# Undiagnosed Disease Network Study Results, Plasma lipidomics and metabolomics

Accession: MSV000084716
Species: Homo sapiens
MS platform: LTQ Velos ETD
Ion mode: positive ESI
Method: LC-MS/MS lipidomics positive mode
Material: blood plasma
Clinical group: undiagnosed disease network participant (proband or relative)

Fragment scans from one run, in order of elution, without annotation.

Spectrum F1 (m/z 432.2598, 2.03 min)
m/z (Th) = 415.2422, 414.1903, 397.2340, 381.2405, 355.1399, 302.2586, 113.0726, 99.0500
rel. int. = 100, 10, 12, 4, 5, 5, 6, 6

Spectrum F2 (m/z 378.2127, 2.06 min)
m/z (Th) = 363.3061, 361.2461, 360.2051, 343.1639, 327.1917, 320.2892, 318.3367, 304.2984, 290.0728, 284.3461, 256.7662, 248.1819, 232.2722, 231.1044, 220.1038, 219.1714, 217.0717, 211.1702, 203.1790, 179.2267, 165.1678, 157.1152, 155.1932, 152.9429, 141.1613, 139.1387, 137.1427, 130.9234, 127.0052, 125.1480, 123.0570, 115.0756, 113.0726, 111.1251, 99.1162, 95.0690
rel. int. = 10, 100, 67, 33, 7, 8, 19, 7, 8, 5, 7, 30, 7, 16, 6, 7, 8, 7, 8, 6, 6, 38, 11, 6, 28, 10, 9, 7, 7, 13, 26, 61, 41, 22, 68, 13

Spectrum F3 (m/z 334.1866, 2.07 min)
m/z (Th) = 317.2703, 316.1781, 306.0618, 303.2652, 299.2695, 298.3087, 289.2651, 275.3045, 273.9591, 271.3314, 241.2564, 238.2692, 220.2350, 204.1566, 198.8275, 185.0998, 183.1873, 171.1331, 169.1630, 167.0310, 165.7940, 157.1771, 149.1440, 141.1025, 139.0126, 123.1642, 115.1502, 113.1353, 109.1178, 101.0638, 99.0591, 95.1294
rel. int. = 100, 48, 4, 5, 17, 8, 7, 4, 6, 5, 6, 9, 5, 6, 4, 4, 5, 27, 22, 13, 6, 17, 14, 13, 9, 12, 17, 14, 15, 27, 8, 8

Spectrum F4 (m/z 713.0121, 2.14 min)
m/z (Th) = 713.0119, 359.0077, 358.0109, 357.0090, 356.0151, 355.0119
rel. int. = 17, 82, 20, 77, 11, 100

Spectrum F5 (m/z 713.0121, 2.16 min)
m/z (Th) = 696.1176, 695.2105, 694.3814, 678.4821, 677.4135, 668.1646, 667.0861, 666.0562, 655.5532, 652.5356, 625.3906, 615.1976, 583.4761, 582.5464, 581.3390, 453.3510, 439.3680, 367.1831, 359.8495, 359.0035, 358.0652, 357.0172, 356.0504, 354.9855, 312.9779, 311.0452, 253.0101
rel. int. = 8, 48, 23, 7, 6, 12, 57, 9, 4, 5, 4, 6, 11, 5, 5, 5, 5, 5, 8, 74, 23, 76, 14, 100, 6, 5, 4

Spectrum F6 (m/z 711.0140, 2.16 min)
m/z (Th) = 711.0130, 357.0092, 356.0153, 355.0120
rel. int. = 34, 84, 12, 100

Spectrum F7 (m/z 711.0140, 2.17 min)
m/z (Th) = 694.2466, 693.2513, 692.2807, 679.3022, 678.3563, 675.4932, 666.0787, 665.0201, 653.4339, 651.2858, 613.0302, 592.2139, 581.4034, 358.0215, 356.9852, 356.0503, 354.9816, 309.0977, 294.8864
rel. int. = 17, 53, 7, 4, 5, 4, 8, 44, 5, 6, 8, 4, 10, 13, 81, 12, 100, 8, 5

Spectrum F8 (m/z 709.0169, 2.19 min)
m/z (Th) = 709.0259, 692.2031, 691.1208, 677.2003, 676.1965, 673.5114, 665.2048, 664.1218, 663.0687, 651.3246, 649.3747, 611.1201, 609.1703, 608.2610, 579.3536, 578.3960, 378.9500, 356.0827, 354.9691
rel. int. = 100, 3, 21, 8, 3, 2, 2, 3, 12, 2, 3, 6, 4, 3, 5, 3, 2, 2, 47

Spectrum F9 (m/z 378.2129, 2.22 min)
m/z (Th) = 369.3934, 363.0075, 361.2128, 360.2946, 343.1891, 333.0357, 332.0536, 330.9780, 328.2198, 320.2220, 318.2396, 316.3047, 315.2944, 313.2537, 301.1976, 290.3036, 287.2842, 248.2092, 238.2515, 231.1564, 191.0516, 171.0538, 167.1100, 159.1483, 156.9898, 153.1123, 143.1128, 141.1815, 139.1474, 131.1731, 123.0535, 115.0484, 113.1372, 111.0558, 109.1339, 97.0887
rel. int. = 14, 7, 100, 66, 24, 100, 20, 10, 8, 10, 10, 6, 5, 5, 6, 5, 7, 36, 5, 8, 10, 11, 6, 22, 31, 8, 6, 27, 13, 7, 34, 47, 28, 26, 5, 42

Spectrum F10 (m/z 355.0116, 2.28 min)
m/z (Th) = 338.1340, 337.1165, 323.1591, 319.2885, 311.2345, 309.1183, 297.1547, 295.0886, 293.1343, 283.1291, 281.2888, 277.1291, 267.1054, 255.1501, 253.1617, 251.2119, 249.2849, 239.1692, 237.1408, 223.0911, 209.1246, 199.0971, 195.1453, 193.0730, 183.1135, 181.1401, 179.1568, 165.1774, 137.1029, 123.0616, 109.0811
rel. int. = 6, 100, 5, 15, 4, 38, 12, 28, 12, 5, 9, 4, 18, 6, 4, 5, 5, 6, 5, 7, 9, 4, 5, 6, 7, 7, 6, 5, 5, 9, 5

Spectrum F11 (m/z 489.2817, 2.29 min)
m/z (Th) = 489.2890, 483.2859, 480.7691, 472.2426, 471.2303, 461.3796, 457.5447, 454.4281, 453.3358, 445.3292, 444.3610, 443.4318, 429.2886, 426.2624, 425.3676, 415.2124, 412.3958, 401.2647, 391.1009, 389.2328, 369.3016, 367.9518, 359.1754, 341.1346, 321.1272, 313.3433, 299.1200, 283.1786, 271.2178, 265.2320, 255.2624, 210.9218, 197.1314, 181.1939, 137.0047, 123.0854
rel. int. = 100, 3, 26, 23, 32, 2, 3, 6, 5, 4, 3, 3, 6, 4, 3, 3, 3, 4, 2, 2, 2, 2, 10, 2, 2, 4, 3, 5, 2, 2, 4, 3, 3, 3, 2, 3

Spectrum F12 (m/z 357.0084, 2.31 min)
m/z (Th) = 348.7509, 340.1710, 339.2169, 325.1532, 321.2516, 315.0660, 313.2761, 311.1653, 299.0529, 296.9508, 293.2317, 283.2578, 281.2194, 269.1186, 265.2519, 257.0894, 253.2061, 251.2460, 239.1839, 227.1841, 225.0410, 223.2070, 210.9187, 209.1201, 199.1480, 197.0830, 195.2008, 193.2468, 183.0878, 181.1423, 169.1308, 153.0937, 139.0663, 137.1586, 123.1102, 113.0845
rel. int. = 20, 16, 100, 13, 19, 21, 6, 28, 5, 30, 7, 12, 9, 21, 7, 13, 7, 10, 7, 8, 12, 7, 7, 14, 6, 10, 6, 6, 12, 12, 10, 6, 6, 6, 9, 13

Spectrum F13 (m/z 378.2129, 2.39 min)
m/z (Th) = 378.2125, 361.2788, 360.3542, 343.2412, 332.4114, 327.2361, 320.1514, 318.3945, 315.1910, 310.9219, 301.3054, 295.1529, 283.1988, 248.2136, 246.3099, 231.0055, 227.0356, 162.1553, 159.2035, 157.1268, 155.1856, 141.1086, 139.0910, 137.1035, 129.0788, 123.0777, 115.0632, 113.1219, 111.1241, 110.1107, 101.0676, 99.0616, 97.1155, 95.1310, 93.1022, 85.1084
rel. int. = 100, 48, 73, 8, 7, 4, 5, 6, 6, 5, 6, 4, 5, 23, 6, 7, 4, 4, 4, 22, 9, 21, 8, 14, 4, 23, 45, 31, 19, 5, 27, 44, 27, 13, 8, 11

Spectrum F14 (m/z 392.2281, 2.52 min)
m/z (Th) = 384.2435, 375.1691, 374.2824, 373.3245, 357.1613, 356.1520, 346.2895, 341.1960, 337.0785, 335.2461, 332.2575, 331.1643, 329.3286, 321.2790, 320.3571, 305.2088, 280.2120, 279.2730, 262.2322, 261.0904, 179.1811, 171.1674, 169.1491, 157.1179, 154.2012, 149.0155, 141.1700, 137.1399, 125.0882, 123.0568, 114.9524, 113.0698, 109.1284, 101.1022, 99.0186, 97.0467
rel. int. = 15, 100, 76, 19, 36, 7, 10, 9, 18, 8, 11, 7, 7, 7, 7, 9, 9, 7, 8, 7, 8, 6, 13, 30, 12, 8, 10, 7, 10, 10, 19, 26, 8, 8, 32, 19

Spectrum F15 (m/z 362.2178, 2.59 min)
m/z (Th) = 345.2093, 344.2646, 331.2806, 327.2635, 318.3619, 305.2675, 303.1905, 302.1614, 280.9618, 275.2694, 186.9010, 181.0481, 157.0708, 139.1612, 123.0611, 114.9830, 113.1449, 101.0654, 99.1042, 97.0446
rel. int. = 100, 21, 4, 5, 5, 8, 8, 9, 24, 5, 5, 5, 12, 4, 10, 10, 11, 10, 14, 15

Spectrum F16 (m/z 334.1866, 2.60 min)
m/z (Th) = 334.1832, 317.2538, 299.2043, 298.1718, 290.2761, 277.1339, 276.1117, 275.1575, 272.3388, 271.2709, 267.2781, 257.2127, 253.2573, 239.2611, 236.1089, 235.0703, 230.1857, 215.2511, 212.1129, 208.1927, 204.2260, 201.1524, 192.2077, 191.0515, 176.1420, 171.2120, 169.2042, 167.1069, 157.0838, 149.0865, 131.1398, 123.1132, 121.1136, 115.0872, 113.0208, 97.1220
rel. int. = 100, 21, 7, 1, 1, 2, 3, 3, 1, 2, 2, 2, 2, 1, 1, 1, 1, 2, 2, 2, 4, 2, 2, 1, 7, 8, 6, 3, 5, 6, 1, 3, 1, 7, 7, 10

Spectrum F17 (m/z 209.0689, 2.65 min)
m/z (Th) = 192.0967, 191.1125, 181.2137, 167.2087, 163.1650, 151.0859, 149.1713, 123.1372
rel. int. = 64, 100, 4, 11, 7, 8, 5, 4

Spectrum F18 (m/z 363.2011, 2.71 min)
m/z (Th) = 345.2005, 303.1578, 303.1198, 301.2152, 280.8735, 275.1985, 275.1614, 275.1256, 253.0906, 249.1096, 223.0941, 215.0771, 209.0784, 206.1501, 199.0732, 191.0680, 189.0499, 147.8518, 128.9537, 123.0417, 104.9922
rel. int. = 22, 100, 20, 12, 11, 39, 24, 21, 9, 22, 14, 47, 46, 11, 10, 18, 9, 10, 41, 20, 96

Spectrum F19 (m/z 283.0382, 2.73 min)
m/z (Th) = 265.1725, 255.1682, 247.2558, 241.0388, 240.1790, 239.1734, 237.1235, 227.1365, 225.0366, 223.0591, 221.1615, 215.1874, 209.1842, 205.1277, 201.1193, 195.1619, 179.1830, 177.1102, 169.1256, 167.0505, 165.0883, 136.9952, 133.1125, 123.1149
rel. int. = 79, 10, 14, 38, 24, 29, 16, 5, 15, 17, 10, 13, 30, 5, 9, 25, 5, 100, 7, 8, 5, 9, 96, 14

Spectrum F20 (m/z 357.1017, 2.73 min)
m/z (Th) = 354.7773, 316.0060, 283.1152, 275.1230, 275.0868, 274.9073, 269.1385, 253.0994, 225.0528, 215.0772, 213.1078, 211.0943, 209.0789, 204.7749, 199.0371, 197.0791, 197.0581, 193.0947, 191.0663, 187.0336, 186.9121, 183.0617, 181.0846, 164.9211, 145.8698, 137.0576, 128.9535, 123.0420, 121.0616
rel. int. = 4, 8, 5, 12, 35, 5, 15, 5, 50, 30, 5, 5, 22, 5, 12, 8, 13, 40, 5, 7, 100, 9, 6, 24, 4, 13, 21, 12, 4

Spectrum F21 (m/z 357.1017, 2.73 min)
m/z (Th) = 340.1904, 339.1204, 325.2122, 323.1187, 321.3033, 313.2390, 311.3317, 299.0956, 297.0270, 283.0626, 281.2140, 276.0236, 275.0521, 269.1385, 267.1852, 265.1727, 253.0793, 251.1490, 239.0678, 227.0989, 225.0888, 223.1274, 215.0957, 213.1406, 211.1500, 208.9964, 199.0057, 197.1013, 195.1911, 193.0847, 186.9590, 183.0972, 181.0796, 168.9785, 137.0572, 123.0208
rel. int. = 9, 57, 10, 7, 6, 18, 7, 18, 30, 37, 7, 10, 69, 47, 7, 8, 21, 11, 8, 35, 100, 9, 14, 6, 12, 40, 32, 38, 6, 50, 34, 7, 6, 10, 14, 12

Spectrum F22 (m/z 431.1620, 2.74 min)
m/z (Th) = 431.1659, 428.8954, 357.1312, 349.1354, 334.9016, 312.2986, 311.2948, 301.1041, 299.0900, 283.0938, 271.0945, 267.0613, 266.9822, 266.8955, 261.0711, 255.1206, 225.0529, 223.0737, 215.0775, 213.0515, 209.0794, 208.9536, 197.0782, 197.0570, 193.0945, 186.9117, 184.9784, 173.0201, 147.0031, 144.9277, 132.9874, 128.9538, 123.0418, 104.9924, 103.0132, 98.9839
rel. int. = 100, 4, 6, 5, 5, 5, 23, 8, 10, 8, 29, 4, 5, 6, 36, 6, 25, 5, 9, 10, 8, 6, 8, 6, 13, 5, 10, 4, 8, 25, 13, 14, 13, 9, 5, 22

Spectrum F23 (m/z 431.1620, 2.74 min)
m/z (Th) = 414.2402, 413.2319, 399.1634, 387.0102, 373.0667, 371.1056, 357.1714, 349.0168, 343.1494, 342.3997, 341.1949, 327.2485, 320.9783, 318.9346, 317.1070, 311.2058, 308.9424, 303.1273, 301.1395, 299.0776, 285.0268, 283.0189, 271.0961, 269.1807, 267.0535, 261.0848, 255.0869, 241.1533, 227.1047, 225.0364, 223.0501, 213.0264, 211.1226, 209.0537, 197.1327, 193.0648
rel. int. = 13, 37, 9, 8, 18, 41, 30, 84, 42, 6, 7, 9, 16, 10, 6, 12, 10, 6, 34, 30, 10, 20, 36, 16, 12, 100, 10, 14, 7, 28, 6, 9, 9, 8, 11, 66

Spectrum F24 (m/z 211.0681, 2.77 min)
m/z (Th) = 194.1676, 193.2259, 192.1952, 191.1248, 169.1462, 168.0592, 167.1642, 166.0892, 153.0731, 151.0652, 148.1416, 127.0694, 123.1250
rel. int. = 18, 61, 11, 9, 6, 100, 8, 62, 6, 7, 4, 17, 7

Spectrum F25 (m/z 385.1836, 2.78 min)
m/z (Th) = 311.1479, 303.1190, 303.0816, 302.9747, 297.1127, 271.0969, 255.1207, 253.1407, 253.1027, 243.0606, 239.0874, 237.1103, 225.0531, 223.0953, 220.9713, 215.0771, 215.0299, 211.0945, 197.0790, 195.0998, 193.0836, 183.0631, 181.0838, 179.1049, 164.0808, 137.0575, 128.9535, 123.0418, 121.0622
rel. int. = 11, 11, 42, 5, 7, 5, 54, 7, 17, 7, 4, 6, 14, 5, 33, 100, 6, 6, 16, 8, 6, 17, 19, 5, 8, 19, 6, 32, 9

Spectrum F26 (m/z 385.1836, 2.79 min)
m/z (Th) = 367.2412, 355.1112, 353.1364, 341.2383, 339.2484, 327.0431, 325.1316, 313.0871, 311.0893, 303.0955, 297.0584, 293.1371, 281.1595, 271.1400, 269.0991, 267.0735, 255.1095, 253.1046, 239.1534, 237.1644, 225.0194, 223.1804, 215.0568, 213.0552, 211.1385, 209.1437, 197.1035, 195.1102, 183.1267, 181.0953, 179.2070, 165.0691, 164.1051, 139.1193, 137.0555, 123.0028
rel. int. = 22, 4, 7, 5, 6, 9, 22, 5, 27, 50, 27, 4, 5, 9, 5, 7, 70, 25, 9, 5, 15, 4, 100, 5, 7, 4, 16, 9, 13, 17, 7, 5, 4, 5, 13, 15

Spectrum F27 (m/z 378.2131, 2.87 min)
m/z (Th) = 363.3205, 361.2410, 360.2509, 343.2407, 342.0797, 332.3683, 327.2517, 318.9576, 318.1713, 317.1442, 315.3560, 301.2393, 295.6969, 291.3433, 290.1761, 278.1685, 265.2999, 250.2161, 248.1607, 246.9644, 231.1311, 171.1049, 159.1036, 157.1360, 155.0733, 140.9855, 137.0865, 123.1453, 121.1440, 117.1359, 115.0761, 113.0417, 101.1203, 97.1255, 95.0894, 83.0081
rel. int. = 6, 100, 77, 27, 14, 7, 19, 8, 25, 11, 12, 7, 8, 7, 32, 8, 6, 9, 32, 9, 16, 8, 9, 38, 8, 34, 19, 38, 9, 7, 57, 46, 21, 48, 16, 8

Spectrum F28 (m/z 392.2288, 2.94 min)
m/z (Th) = 375.1627, 374.2835, 373.3256, 357.1641, 356.3509, 346.3270, 341.1919, 337.0729, 335.1872, 334.1071, 332.1866, 329.2191, 315.2159, 308.2378, 305.2841, 304.2010, 291.3302, 278.2634, 262.2170, 261.1357, 171.0704, 167.1264, 157.1194, 155.1507, 149.0681, 137.0577, 127.1393, 124.9008, 123.0638, 115.0456, 113.1192, 111.1517, 109.0938, 101.0675, 99.0341, 97.0648
rel. int. = 100, 55, 8, 35, 10, 7, 8, 5, 5, 4, 11, 17, 5, 4, 7, 7, 7, 5, 15, 5, 7, 4, 24, 7, 11, 4, 10, 6, 11, 15, 20, 12, 8, 7, 27, 12

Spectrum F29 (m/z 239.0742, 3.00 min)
m/z (Th) = 222.0566, 221.1513, 212.0030, 211.0450, 203.1813, 193.1719, 191.0765, 181.1322, 179.1356, 168.0707, 167.0831, 166.1528, 144.0546, 141.0982, 133.1384, 127.0171
rel. int. = 10, 28, 10, 71, 5, 7, 7, 5, 4, 63, 14, 24, 36, 5, 5, 100

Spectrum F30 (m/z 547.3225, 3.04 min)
m/z (Th) = 542.0426, 538.3553, 530.2202, 529.1668, 512.2725, 511.2935, 503.2587, 501.4020, 489.2375, 488.3005, 487.1603, 473.3217, 470.4526, 459.2346, 453.3275, 449.1632, 447.3519, 441.3102, 427.2755, 417.1422, 415.0515, 374.3044, 271.1551
rel. int. = 4, 5, 71, 100, 16, 10, 8, 10, 15, 5, 17, 7, 7, 12, 5, 11, 6, 5, 5, 30, 6, 4, 4
